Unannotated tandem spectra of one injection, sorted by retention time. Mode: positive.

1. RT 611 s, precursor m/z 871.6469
strong (>30%): 547.4716 548.4761 601.5178 602.5230 854.7328
medium (5-30%): 313.2735 314.2769 523.4711 524.4741 549.4835 550.4900 571.4713 572.4760 573.4874 574.4909 575.5020 576.5076 597.4880 598.4908 600.5068 603.5326 604.5381

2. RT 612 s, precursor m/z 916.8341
strong (>30%): 916.8242
medium (5-30%): 88.1133 603.5333 605.5489 617.5093 899.7662
weak (<5%): 577.5180 604.5438 615.4947 616.5001 631.5703 757.6331 881.7579 913.8940

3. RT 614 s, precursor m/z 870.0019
strong (>30%): 547.4675 601.5173
medium (5-30%): 233.1928 271.2397 289.2544 313.2727 521.4673 523.4807 549.4845 571.4721 573.4810 573.5109 597.4937 599.4972 603.5380 853.7225
weak (<5%): 309.2421 524.4587 575.4891 575.5219 596.5146 603.5053

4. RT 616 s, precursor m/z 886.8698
strong (>30%): 575.5035 587.5027 589.5186 601.5183 615.5342 869.7595
medium (5-30%): 561.4877 563.5033 573.4865 603.5338 627.5331 851.7438
weak (<5%): 263.2353 339.2892 535.4694 577.5176 591.5374 599.4980 629.5491 632.6315 868.8499 883.9507

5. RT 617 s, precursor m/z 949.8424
strong (>30%): 603.5328 604.5361 649.5178 650.5210 932.7770
medium (5-30%): 265.2529 293.2264 311.2368 312.2411 339.2892 340.2926 602.5228 626.5216 628.5372 946.7680
weak (<5%): 294.2298 576.4946 601.5146 625.5170 627.5336 652.5370 914.7679

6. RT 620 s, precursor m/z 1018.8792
strong (>30%): 1001.7051 1018.8808
medium (5-30%): 88.1150 549.4810 550.5076 575.4976 576.5059 577.5108 603.5413 627.5246 629.5409 705.4454 854.7094 958.6969 1001.6550 1001.7644
weak (<5%): 393.7548 578.5231 604.5221 629.5607 703.4959 1001.8708

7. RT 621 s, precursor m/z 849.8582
strong (>30%): 549.4871 550.4908 575.5029 576.5063 577.5178 578.5211 603.5351 604.5381
medium (5-30%): 265.2540 551.5014 552.5112 832.7490 847.0635
weak (<5%): 237.2228 266.2578 313.2757 314.2793 339.2910 340.2948 524.4767 547.4731 548.4778

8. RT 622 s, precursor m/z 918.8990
strong (>30%): 88.1138 613.8926 614.8961
medium (5-30%): 605.5517
weak (<5%): 575.5033 576.5059 612.8832 615.8978 858.7587 901.8663 915.8969

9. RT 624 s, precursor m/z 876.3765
strong (>30%): 575.5031 576.5063 577.5096 603.5323 604.5374 605.5409
medium (5-30%): 550.4919 578.5217 579.5257 601.5197 602.5237 858.7614 859.7658
weak (<5%): 265.2531 266.2572 339.2904 340.2941 549.4864 551.4965 630.5533

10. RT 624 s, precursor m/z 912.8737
strong (>30%): 589.5190 603.5345 613.5189 895.7756
medium (5-30%): 257.2262 275.2371 289.2525 339.2903 549.4881 561.4886 563.5011 575.5031 577.5174 587.5009 591.5338 601.5190 615.5330 627.5354 639.5344 641.5504 877.7652 894.8629

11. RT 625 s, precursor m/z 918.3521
strong (>30%): 613.8909 918.3514
medium (5-30%): 612.8856 614.8970

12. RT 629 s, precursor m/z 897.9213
strong (>30%): 264.2697 575.5006 599.5017 613.6013 881.7521 894.8895
medium (5-30%): 88.1151 265.2737 313.2719 549.4764 551.4948 552.5222 577.5173 601.5093 603.5336 615.5468 617.5542 627.5182 741.6790 810.6256 879.7725 883.7692

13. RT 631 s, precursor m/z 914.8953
strong (>30%): 603.5349 615.5349
medium (5-30%): 339.2888 563.5038 577.5190 589.5191 591.5353 601.5193 617.5503 627.5359 629.5517 641.5504 643.5684 879.7846 896.8775 897.7919
weak (<5%): 265.2520 575.5013 632.6349 655.5645 911.8985

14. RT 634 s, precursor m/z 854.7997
strong (>30%): 854.7948
medium (5-30%): 551.5052 552.5131 553.5047 554.5130 555.5164 577.5159 578.5231 579.5284 580.5286 581.5353
weak (<5%): 240.2410 266.2476 525.4852 549.4780 552.4935 553.5528 578.5568 582.5435 582.5704 608.5697 850.8041

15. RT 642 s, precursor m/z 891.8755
strong (>30%): 578.5228 591.5338 592.5372 603.5345 604.5380 618.5546
medium (5-30%): 563.5046 564.5077 566.5231 577.5193 589.5204 590.5233 605.5511 606.5534 617.5505 620.5690 632.5706 874.7946
weak (<5%): 265.2531 565.5191 576.5076 888.9702

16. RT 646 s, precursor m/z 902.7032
strong (>30%): 603.5338
medium (5-30%): 577.5198 579.5358 601.5193 629.5510 885.7929
weak (<5%): 265.2532 339.2901 575.5036 605.5488 631.5656

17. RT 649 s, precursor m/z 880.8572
strong (>30%): 578.5221 579.5279 580.5374 581.5410 606.5540 607.5575
medium (5-30%): 552.5051 553.5110 577.5208 605.5497
weak (<5%): 551.5010 608.5666 609.5729 863.7987

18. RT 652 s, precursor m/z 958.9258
strong (>30%): 604.5395 605.5427 630.5546 631.5607 632.5709 633.5743 657.5819 658.5854 659.5887 941.8464
medium (5-30%): 577.5161 578.5242 579.5264 603.5349 606.5546 629.5509 660.6030 661.6064 684.6029 685.6068 687.6223 923.8367

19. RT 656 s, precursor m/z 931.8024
strong (>30%): 603.5341 604.5376 630.5536 631.5649 632.5678
medium (5-30%): 578.5213 579.5347 580.5383 605.5515 606.5526 608.5682 629.5507 634.5834 657.5807 658.5847 660.5984 914.8256
weak (<5%): 576.5077 577.5166 607.5638 896.8135 928.8758

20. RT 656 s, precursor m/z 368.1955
strong (>30%): 88.1127 89.1173
medium (5-30%): 109.0984 151.1453 203.1810 259.2377 323.2991 323.3174 333.2401 368.1910
weak (<5%): 90.1180 95.0824 101.0606 102.1282 135.1201 147.1156

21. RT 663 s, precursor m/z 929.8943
strong (>30%): 603.5369 604.5392 629.5474 630.5556
medium (5-30%): 577.5143 578.5227 605.5466 606.5554 628.5384 631.5645 656.5658 894.8083 911.7999 912.8088
weak (<5%): 289.2517 339.2901 601.5239 602.5176 627.5397 632.5676 655.5613

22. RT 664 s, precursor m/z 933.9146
strong (>30%): 603.5349 604.5388 606.5534 632.5696 633.5817 634.5842 660.6014
medium (5-30%): 549.4879 550.4919 575.5029 576.5079 577.5201 578.5230 605.5508 608.5684 631.5659 659.5974 661.6131 662.6171 688.6328 916.8422
weak (<5%): 580.5369

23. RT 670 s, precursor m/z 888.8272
strong (>30%): 575.5021 589.5165 603.5353
medium (5-30%): 296.3317 577.5182 591.5459 615.5335 617.5417 871.7878
weak (<5%): 339.2882 547.4568 547.4813 549.4893 563.4964 565.5175 601.5151 605.5487 631.5624 853.7657 871.7586 881.7781 885.9470

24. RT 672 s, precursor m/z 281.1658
strong (>30%): 149.0224 150.0258 151.0281
medium (5-30%): 206.0875 207.0910 281.1651
weak (<5%): 121.0275 122.0326 123.0314 205.0873

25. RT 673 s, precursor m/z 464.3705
strong (>30%): 74.0984
medium (5-30%): 88.1098 102.1296 207.0294 326.9841 338.1897 343.0008 343.0194 431.0778 447.1025 447.1262 447.2272
weak (<5%): 88.1172 223.0749 341.0248 377.2292 447.1357 447.4078

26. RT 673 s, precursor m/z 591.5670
strong (>30%): 591.5694
medium (5-30%): 292.2411 574.4017
weak (<5%): 71.0861 127.1453 291.2262 573.4547

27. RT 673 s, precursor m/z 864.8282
strong (>30%): 565.5179 577.5176 591.5481 593.5863
medium (5-30%): 549.4875 551.5034 563.5037 564.5097 579.5228 605.5546 619.5756 619.6021 621.6089 847.8145
weak (<5%): 590.5094 590.5344 592.5491 619.6376 847.7477 847.7891 847.8409

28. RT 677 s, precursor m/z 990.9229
strong (>30%): 990.9199
medium (5-30%): 605.5396 606.5438 689.6334 690.6373 691.6426
weak (<5%): 576.5101 577.5102 578.5162 579.5200 603.5292 604.5370 607.5462 649.5198 661.6081 687.6269 688.6312 715.6574 717.6594 718.6708 719.6738 973.9029

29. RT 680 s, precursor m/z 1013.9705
strong (>30%): 602.5223 630.5536 687.6277 688.6316 713.6436 714.6466 716.6619 996.9044
medium (5-30%): 601.5184 603.5340 604.5372 629.5501 632.5675 658.5800 661.6127 662.6151 686.6172 715.6592 740.6627 742.6805 978.8970 1010.6827

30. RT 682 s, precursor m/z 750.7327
strong (>30%): 369.3509 370.3551 371.3575
medium (5-30%): 733.6782
weak (<5%): 88.1128 147.1155 161.1322

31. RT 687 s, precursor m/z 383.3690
strong (>30%): 301.1405 383.3649
medium (5-30%): 109.1008 175.1454 229.1960 287.2750 301.2885 313.2877
weak (<5%): 97.1014 102.1289 103.1328 135.1156 147.1188 161.1345 173.1348 203.1820 205.1973 231.2218 245.2348 271.2422 324.1830 365.3221

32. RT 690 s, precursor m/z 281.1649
strong (>30%): 149.0234 150.0265 151.0284
medium (5-30%): 206.0881 207.0917 281.1625
weak (<5%): 121.0294 122.0321 123.0327 205.0814

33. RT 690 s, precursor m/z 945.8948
strong (>30%): 594.5865 646.6100 648.6373 663.6288 671.6375 672.6287 928.8665
medium (5-30%): 577.5123 593.5762 602.5395 605.5412 620.6031 622.6107 622.6411 630.5641 631.5583 645.6089 647.6266 663.6024 674.6555 689.6234 689.6511

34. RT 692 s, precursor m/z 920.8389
strong (>30%): 621.5565 920.8416
medium (5-30%): 369.3520 623.5803 649.5903
weak (<5%): 367.3388 535.4673 578.5195 579.5310 619.5554 620.5826 623.6235 633.5703 647.5712 647.6008

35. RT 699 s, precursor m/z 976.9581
strong (>30%): 577.5198 677.6447 703.6606
medium (5-30%): 563.5040 591.5347 605.5493 663.6267 675.6290 689.6451 691.6602 705.6752 717.6764
weak (<5%): 549.4880 565.5191 649.6129 731.6924 959.9011 973.8057

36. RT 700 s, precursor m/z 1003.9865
strong (>30%): 603.5366 604.5402 703.6624 704.6649
medium (5-30%): 589.5202 590.5245 690.6469 717.6732 718.6808 986.9178
weak (<5%): 578.5228 592.5387 617.5490 618.5549 676.6367 689.6462 716.6702 730.6851 732.6976 1000.7353

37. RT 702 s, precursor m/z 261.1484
strong (>30%): 98.9779 140.0003 142.0439 159.0317 201.0299 201.0599 242.9700
medium (5-30%): 88.1139 99.9779 158.9949 160.0372 201.0749

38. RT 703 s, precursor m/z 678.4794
strong (>30%): 678.4792
medium (5-30%): 661.4576
weak (<5%): 133.0858 165.0917 177.1066 177.1156 235.1217 247.2111 265.1568 580.5407 661.4211

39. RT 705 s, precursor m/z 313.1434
strong (>30%): 91.0543 149.0222
medium (5-30%): 205.0850 212.0885 269.0449 296.2332
weak (<5%): 65.0388 123.1151 147.0719 158.1010 168.1452 212.1327 239.0761 296.1984

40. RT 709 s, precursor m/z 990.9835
strong (>30%): 577.5173 605.5495 689.6432 691.6578 717.6741
medium (5-30%): 663.6279 719.6921
weak (<5%): 549.4820 973.9102 987.7727

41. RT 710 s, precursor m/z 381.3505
strong (>30%): 102.1280 103.1314
medium (5-30%): 299.2746 381.3505
weak (<5%): 60.0837 103.0918 280.2036 311.2752

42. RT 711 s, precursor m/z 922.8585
strong (>30%): 623.5754 649.5922 922.8571
medium (5-30%): 369.3508 621.5599
weak (<5%): 367.3374 577.5175 651.6080

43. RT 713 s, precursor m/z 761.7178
strong (>30%): 761.7137
medium (5-30%): 184.0733 369.3544
weak (<5%): 185.0721 219.2131 273.2601 287.2726 313.2906 355.3351 367.3392 375.3673 393.3758 395.3885 473.4329 485.4286 539.4685 553.4996 581.5286 593.5539 621.5577 649.5940 759.1514

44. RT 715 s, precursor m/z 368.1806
strong (>30%): 88.1125 89.1156
medium (5-30%): 351.2271
weak (<5%): 90.1219 267.1344 323.3118 368.1831

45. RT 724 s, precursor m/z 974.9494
strong (>30%): 675.6586
medium (5-30%): 603.5316 673.5958 701.6807 957.9156
weak (<5%): 621.6157 631.5650 647.6402 649.6509 703.6891

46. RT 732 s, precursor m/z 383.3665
strong (>30%): 301.1404 383.3651
medium (5-30%): 301.2902
weak (<5%): 81.0704 95.0865 135.1157 147.1166 149.1335 161.1318 163.1490 175.1478 189.1638 217.1941 229.1977 257.2238 271.2424 287.2752 313.2909

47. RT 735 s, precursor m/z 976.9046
strong (>30%): 649.5920 976.9055
medium (5-30%): 621.5579 651.6083 675.5975 677.6308
weak (<5%): 175.1496 367.3417 369.3497 591.5370 603.5351 623.5738 629.5707 631.5709 675.6380 676.6285 677.5396 677.5573 677.6786 703.6819 907.7982 959.8497

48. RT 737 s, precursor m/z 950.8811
strong (>30%): 649.5924 651.6071
medium (5-30%): 369.3513 603.5334 605.5452 623.5775 627.5429 651.5350 677.6289 933.7943
weak (<5%): 367.3347 577.5244 933.8589 933.8980

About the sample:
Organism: Homo sapiens
Genotype: PPP1R3B knockdown (shRNA)
Material: HuH-7_Lok liver cell line cells
Strain: HuH-7_Lok
Dose: 200 µM oleate for 24 h
Medium: delipidated serum DMEM
Treatment: BSA-oleate
Title: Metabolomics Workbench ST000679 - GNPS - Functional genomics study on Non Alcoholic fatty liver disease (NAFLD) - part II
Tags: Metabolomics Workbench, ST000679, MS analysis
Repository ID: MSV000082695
